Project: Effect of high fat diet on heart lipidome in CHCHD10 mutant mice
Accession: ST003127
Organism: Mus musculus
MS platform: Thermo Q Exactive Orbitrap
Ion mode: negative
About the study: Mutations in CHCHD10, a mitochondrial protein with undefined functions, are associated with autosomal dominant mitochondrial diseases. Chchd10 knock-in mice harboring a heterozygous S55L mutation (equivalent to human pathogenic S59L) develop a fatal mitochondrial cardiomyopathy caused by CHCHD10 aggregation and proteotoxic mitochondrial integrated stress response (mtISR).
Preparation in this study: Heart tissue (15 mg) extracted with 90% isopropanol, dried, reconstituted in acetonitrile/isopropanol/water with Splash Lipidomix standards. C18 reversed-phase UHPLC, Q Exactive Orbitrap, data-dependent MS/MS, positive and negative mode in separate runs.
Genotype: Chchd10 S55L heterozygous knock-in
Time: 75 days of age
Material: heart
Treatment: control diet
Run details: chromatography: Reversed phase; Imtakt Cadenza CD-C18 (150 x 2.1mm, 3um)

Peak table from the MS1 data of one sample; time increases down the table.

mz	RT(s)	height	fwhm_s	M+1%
920.4967	1111	4.3e5	10	56
789.9726	1111	3.5e5	11	46
874.5046	1111	3.5e5	7	73
215.0094	1111	3.1e5	7	-
741.5869	1111	2.8e5	9	66
1520.0696	1111	2.6e5	5	-
1525.1052	1111	2.2e5	7	-
977.4719	1111	2.2e5	7	-
1516.0734	1112	4.7e5	7	90
890.4666	1112	3.5e5	8	-
789.9356	1112	3.4e5	8	-
231.9312	1112	2.9e5	6	-
763.5340	1112	2.8e5	7	-
1540.0720	1112	2.7e5	8	-
814.5970	1112	2.5e5	8	-
1581.0928	1113	2.8e5	6	-
219.0140	1113	2.6e5	6	-
634.8816	1113	1.8e5	7	-
853.6462	1116	4.0e5	13	-
1484.1028	1116	3.5e5	6	128
202.5512	1116	2.5e5	5	-
1480.8890	1116	2.0e5	8	-
1510.1209	1117	4.3e5	7	97
859.6179	1118	4.1e5	11	-
810.5312	1118	2.2e5	14	-
279.2323	1118	7.4e4	11	-
831.4664	1119	3.5e5	11	-
914.5567	1120	4.8e5	14	-
207.7757	1120	3.6e5	11	-
882.5615	1120	2.9e5	14	-
771.5165	1120	2.8e5	9	-
960.5527	1121	5.8e5	14	41
727.5308	1121	4.7e5	8	-
1562.1416	1121	4.0e5	17	71
208.1520	1121	1.7e5	9	-
788.5790	1121	1.5e5	13	-
1165.9886	1122	2.8e5	24	-
249.9778	1122	8.3e4	17	-
915.5590	1124	2.5e5	15	-
842.5926	1125	4.2e5	10	-
888.5667	1125	2.5e5	16	-
690.0073	1125	1.3e5	9	-
762.5474	1126	5.1e5	14	60
815.5664	1126	4.3e5	19	-
1498.0633	1126	2.4e5	6	96
966.5677	1127	1.7e5	9	-
850.5598	1127	1.3e5	5	-
1560.1376	1128	5.4e5	9	96
840.5726	1128	3.0e5	8	57
1466.0600	1128	2.0e5	6	-
789.6111	1128	2.0e5	8	-
1540.0741	1128	1.9e5	6	-
801.5670	1129	5.4e5	16	-
922.5812	1129	1.9e5	6	-
1183.7201	1129	1.6e5	13	-
1266.9828	1129	1.4e5	5	-
714.5068	1129	1.4e5	7	-
820.5979	1129	8.7e4	7	-
784.5118	1131	5.7e5	9	50
592.5281	1131	3.0e5	7	-
1493.0748	1131	2.1e5	6	-
1435.0553	1131	1.1e5	6	-
1542.0907	1132	5.1e5	10	111
1526.1142	1132	3.1e5	14	111
953.4743	1132	2.1e5	11	-
236.1051	1132	8.0e4	10	-
954.6255	1133	1.8e5	14	-
473.2823	1133	6.2e4	7	-
850.5024	1135	4.7e5	13	55
896.4970	1135	4.5e5	13	-
866.6265	1135	3.9e5	17	-
303.2326	1135	2.0e5	8	-
216.2165	1135	1.9e5	11	-
216.2113	1135	1.4e5	13	-
283.2637	1135	1.0e5	8	-
215.4676	1135	8.6e4	8	-
215.4634	1135	8.3e4	8	-
948.5936	1136	5.1e5	14	69
864.5141	1136	2.3e5	15	-
765.9946	1137	4.7e5	7	-
802.5737	1137	4.2e5	7	-
870.5754	1139	4.8e5	9	62
880.5196	1139	2.8e5	9	-
877.5809	1140	5.3e5	11	-
860.5451	1140	3.4e5	14	44
867.6316	1140	2.7e5	17	-
772.5933	1141	3.9e5	9	-
897.5953	1141	3.6e5	14	-
1540.1329	1141	3.2e5	7	87
214.1545	1141	2.6e5	9	-
849.5815	1141	2.0e5	11	-
802.6173	1141	1.7e5	8	-
855.9466	1141	1.7e5	6	-
897.4989	1141	1.6e5	13	-
1266.9825	1141	1.5e5	13	-
214.4056	1141	1.3e5	9	-
940.5676	1142	2.5e5	7	-
202.4273	1142	1.1e5	7	-
953.6205	1143	2.5e5	6	-
922.5816	1143	1.2e5	6	-
848.5825	1144	5.9e5	11	-
1233.7334	1144	3.2e5	11	88
1590.1513	1144	1.9e5	7	-
899.5819	1145	2.5e5	8	-
1584.9345	1147	3.2e5	10	100
756.5529	1147	2.6e5	10	-
1533.0700	1147	2.1e5	6	-
894.6207	1148	5.6e5	7	45
1566.1481	1148	4.2e5	7	61
1516.1343	1148	2.9e5	7	78
820.5623	1148	2.2e5	10	-
841.6447	1148	2.0e5	9	52
840.5127	1148	1.9e5	8	-
695.9943	1148	1.1e5	9	-
727.5521	1148	9.7e4	8	-
728.5232	1148	6.8e4	15	-
1508.0653	1149	5.8e5	9	102
826.4982	1149	4.1e5	13	-
929.6206	1149	4.0e5	10	46
806.5373	1149	3.3e5	7	-
827.5130	1149	3.3e5	15	-
339.1997	1149	3.2e5	33	-
872.4983	1150	4.4e5	10	57
743.0783	1150	4.3e5	13	48
929.4753	1150	3.5e5	14	-
878.5159	1150	2.4e5	14	-
1586.1499	1150	2.2e5	14	114
279.2325	1150	1.6e5	7	-
741.5263	1150	1.6e5	9	-
235.8726	1150	1.1e5	11	-
234.9779	1150	4.4e4	8	-
1280.0516	1151	5.5e5	8	101
1548.1000	1151	4.5e5	8	115
650.4994	1151	4.0e5	10	-
742.0170	1151	3.7e5	11	-
1462.1236	1151	2.6e5	8	83
634.8810	1151	1.7e5	26	-
1493.0730	1151	6.7e4	8	-
1542.0808	1152	4.8e5	8	75
743.0618	1152	3.2e5	13	65
536.5037	1152	3.1e5	8	42
813.5367	1152	2.5e5	14	-
1541.0757	1152	2.3e5	9	-
743.0017	1152	2.0e5	13	-
567.5097	1152	7.9e4	13	-
235.8671	1152	7.7e4	13	-
712.5290	1153	5.3e5	8	24
840.5756	1153	4.9e5	16	50
1560.1329	1153	2.9e5	10	95
1312.0552	1153	1.8e5	7	84
473.2825	1153	1.3e5	11	-
1502.1072	1155	2.0e5	14	82
819.5352	1156	2.9e5	11	-
750.4739	1156	2.4e5	8	-
1540.0720	1156	2.3e5	10	-
755.5437	1156	1.5e5	8	-
592.5285	1157	1.9e5	13	-
779.5643	1158	3.5e5	11	-
859.5217	1158	2.1e5	7	-
888.5701	1158	9.6e4	13	-
1580.1626	1159	5.1e5	29	117
814.5954	1159	5.0e5	9	34
912.5938	1159	4.8e5	8	60
866.6283	1159	4.5e5	9	56
866.5894	1159	4.3e5	31	41
1543.1592	1159	3.2e5	6	-
1574.1568	1159	2.4e5	5	78
858.5235	1159	1.9e5	7	-
784.5864	1159	1.9e5	7	-
899.5810	1159	1.6e5	7	-
917.6051	1159	1.6e5	5	-
800.4974	1159	1.1e5	11	-
1237.8133	1159	7.6e4	6	-
899.6164	1160	3.9e5	8	83
872.5947	1160	3.8e5	8	-
861.5974	1160	3.3e5	7	50
817.6150	1160	2.9e5	9	-
834.5773	1160	2.1e5	8	57
676.5127	1160	1.4e5	6	-
886.5554	1160	1.4e5	16	-
1566.1580	1160	1.3e5	6	-
814.5609	1160	1.1e5	12	-
1235.8035	1160	9.8e4	10	-
783.5638	1160	8.0e4	5	-
562.5199	1160	7.5e4	5	-
220.6588	1160	4.4e4	7	-
1159.7191	1161	4.7e5	10	80
598.4977	1161	3.7e5	7	-
233.1542	1161	1.1e5	20	-
966.5834	1161	9.7e4	5	-
1568.0991	1163	4.0e5	10	117
1592.1649	1163	3.6e5	9	92
1209.7359	1163	2.1e5	12	87
974.6133	1163	1.1e5	8	-
924.5958	1164	5.4e5	14	50
873.5977	1164	5.0e5	14	53
793.1447	1164	2.1e5	10	-
627.5232	1164	1.3e5	12	-
942.4841	1164	4.9e4	6	-
289.0565	1164	4.2e4	22	-
802.5745	1165	3.3e5	17	-
822.6028	1165	2.0e5	10	-
940.4845	1165	1.8e5	8	-
979.6377	1165	1.7e5	10	-
848.6205	1165	1.5e5	10	-
695.9946	1165	1.5e5	13	-
297.1526	1165	1.5e5	6	-
792.9635	1165	1.3e5	9	-
929.5328	1165	1.3e5	10	-
850.5112	1165	1.2e5	12	73
1570.1152	1166	5.5e5	10	95
1578.1481	1166	3.8e5	15	99
876.5173	1166	3.7e5	12	86
810.6012	1166	1.7e5	10	-
979.4880	1166	1.5e5	12	58
816.5566	1166	1.2e5	9	-
473.2824	1166	1.1e5	13	-
1560.0994	1167	3.5e5	13	111
922.5125	1167	2.7e5	10	78
1584.0953	1167	2.4e5	8	83
890.5327	1167	1.5e5	10	-
821.5527	1167	1.3e5	9	-
602.8912	1167	4.8e4	22	-
865.5786	1168	4.4e5	30	-
856.5605	1168	2.5e5	8	38
1281.8426	1168	1.5e5	8	-
980.6446	1168	1.5e5	6	-
852.5136	1168	1.4e5	9	-
878.5362	1168	1.4e5	12	-
815.5601	1168	8.3e4	10	-
937.4818	1168	5.0e4	13	-
1538.1064	1170	5.9e5	12	72
805.5835	1170	3.0e5	18	-
831.5529	1170	2.8e5	9	-
928.5321	1170	2.0e5	14	-
1513.1051	1170	1.8e5	7	-
1523.1215	1170	1.6e5	10	-
853.5300	1170	1.4e5	6	57
667.5168	1170	1.1e5	10	-
1574.1251	1171	1.7e5	12	-
664.3092	1171	1.1e5	7	-
904.5312	1171	8.7e4	6	-
689.0073	1171	6.2e4	8	-
820.5416	1172	2.2e5	13	-
772.5289	1172	9.6e4	10	-
1544.1030	1173	5.0e5	7	98
864.6118	1173	3.7e5	9	47
1207.7167	1173	2.8e5	9	80
231.9314	1173	2.3e5	28	-
738.5442	1173	1.7e5	9	40
1550.1176	1173	1.5e5	6	-
236.1051	1173	1.2e5	10	-
1524.1074	1173	1.1e5	8	106
326.1874	1173	1.1e5	5	-
798.5261	1173	1.0e5	6	-
1470.0887	1173	9.9e4	7	108
866.5373	1173	7.5e4	7	-
1468.0744	1173	6.3e4	6	-
760.5882	1173	5.4e4	9	-
1520.1048	1174	4.9e5	8	86
848.5425	1174	2.7e5	7	55
813.5396	1174	2.7e5	6	-
736.5710	1174	1.9e5	7	-
890.5914	1174	1.7e5	7	-
1533.1050	1174	1.4e5	5	63
1518.0866	1174	1.1e5	6	-
764.5248	1174	8.4e4	9	-
312.1718	1174	7.7e4	17	-
1482.0925	1174	7.6e4	5	-
962.6789	1175	4.8e5	9	64
1502.0958	1175	4.4e5	7	111
746.5493	1175	3.3e5	7	55
1452.0784	1175	2.4e5	5	111
1528.1151	1175	2.4e5	6	121
1494.0912	1175	2.3e5	8	95
845.5487	1175	1.7e5	25	-
880.5010	1175	1.2e5	5	-
798.5616	1175	9.6e4	9	-
1556.1580	1176	5.0e5	21	88
874.5771	1176	4.8e5	7	54
1381.8584	1176	4.1e5	9	87
1531.1484	1176	3.3e5	15	-
1512.1416	1176	3.2e5	6	102
926.6101	1176	1.3e5	5	-
1566.9664	1176	1.3e5	18	-
872.6311	1178	2.7e5	6	-
797.5704	1178	1.7e5	8	-
1568.1681	1179	3.1e5	7	77
1488.1381	1180	5.6e5	9	87
916.5707	1180	4.8e5	11	55
840.6136	1180	4.1e5	11	43
1530.1471	1180	3.7e5	13	-
1514.1520	1180	3.2e5	8	-
729.5453	1180	1.9e5	7	-
1383.8651	1180	1.7e5	7	-
831.9776	1181	3.6e5	11	98
208.4051	1181	3.6e5	10	-
962.5666	1181	2.8e5	13	-
1466.9729	1181	2.1e5	73	-
968.5828	1181	2.0e5	16	-
1366.9791	1181	2.0e5	93	-
208.2797	1181	1.6e5	8	-
884.5760	1181	1.5e5	8	-
980.5356	1181	1.4e5	10	-
1037.5875	1181	1.3e5	9	-
208.6560	1181	5.8e4	9	-
833.2278	1182	2.8e5	10	-
632.9373	1182	4.9e4	8	-
793.5992	1183	4.9e5	10	-
1355.8431	1183	3.5e5	9	-
832.7370	1183	3.3e5	10	126
1532.1547	1183	2.4e5	8	-
834.2482	1183	1.8e5	8	-
831.9559	1183	1.7e5	10	138
973.6876	1183	1.6e5	11	-
804.5564	1183	1.5e5	8	-
820.6198	1184	5.7e5	13	55
676.5288	1184	2.5e5	9	-
963.5696	1184	2.2e5	13	-
200.9099	1184	5.9e4	8	-
866.6291	1186	2.6e5	22	52
1562.2601	1186	1.8e5	6	-
1544.1644	1186	1.6e5	8	-
906.6245	1186	1.3e5	13	-
1572.9343	1186	1.2e5	9	85
1545.1643	1187	2.6e5	8	48
1356.8441	1187	2.2e5	8	44
1482.9058	1187	1.2e5	5	-
950.6079	1187	8.7e4	5	-
923.6463	1188	3.3e5	17	50
795.6353	1188	2.6e5	7	-
1235.7484	1188	1.5e5	13	67
1019.5389	1188	1.2e5	14	-
857.5663	1189	1.6e5	10	-
872.6517	1189	1.5e5	14	-
1537.2046	1189	8.4e4	6	-
271.0459	1189	4.2e4	25	-
1515.1580	1190	3.4e5	7	55
886.5585	1190	2.3e5	13	55
1553.2035	1190	2.3e5	10	108
1522.1228	1190	1.8e5	7	86
1590.1437	1190	1.5e5	7	75
1542.1789	1190	1.2e5	13	-
1528.1861	1190	1.1e5	3	-
769.6198	1191	3.3e5	10	59
819.6153	1191	2.1e5	15	-
1579.2172	1191	1.9e5	8	-
845.6074	1191	1.4e5	16	-
824.5412	1191	1.4e5	10	69
1511.1884	1191	9.7e4	9	111
831.5550	1191	7.2e4	13	-
724.5270	1191	6.9e4	12	-
879.5952	1191	6.5e4	12	-
866.5907	1193	3.4e5	13	58
868.6061	1193	1.8e5	15	-
613.5159	1193	1.2e5	14	56
1565.1407	1193	1.1e5	7	-
1496.1055	1193	1.0e5	6	-
847.5712	1193	8.7e4	8	-
1331.0977	1193	8.6e4	7	-
1539.1232	1193	8.4e4	5	-
1568.1868	1193	7.3e4	9	-
842.6289	1194	5.2e5	10	53
596.5260	1194	4.7e5	8	38
798.6020	1194	2.8e5	15	50
535.5201	1194	2.6e5	9	31
858.5362	1194	2.4e5	18	-
879.5470	1194	1.4e5	9	-
1263.0729	1194	1.4e5	6	67
853.5324	1194	1.3e5	9	25
1332.1012	1194	1.2e5	5	-
847.6979	1194	1.0e5	7	42
899.6391	1194	1.0e5	6	-
930.5450	1194	9.0e4	10	-
924.5271	1194	8.4e4	8	-
858.6929	1194	8.2e4	10	-
631.5237	1194	7.8e4	7	-
1306.0842	1194	7.7e4	6	-
586.4965	1194	6.8e4	7	-
875.7278	1194	6.0e4	9	-
862.5195	1194	5.5e4	8	-
681.5212	1195	1.1e5	9	49
695.5040	1196	2.9e5	13	53
722.6048	1196	1.6e5	9	49
214.6585	1196	7.6e4	14	-
999.7024	1196	6.7e4	7	-
862.7167	1196	4.9e4	7	-
896.6390	1197	4.8e5	9	-
898.6364	1197	3.1e5	15	-
943.5970	1197	2.2e5	9	72
625.5535	1197	1.9e5	8	-
760.5655	1197	1.7e5	7	52
942.5860	1197	1.4e5	12	-
869.6471	1197	1.2e5	10	-
988.5811	1197	1.1e5	12	57
675.5364	1197	7.8e4	6	-
713.5272	1197	7.4e4	8	-
924.5960	1197	7.1e4	13	-
1235.8046	1197	7.1e4	7	-
865.5749	1197	5.7e4	10	-
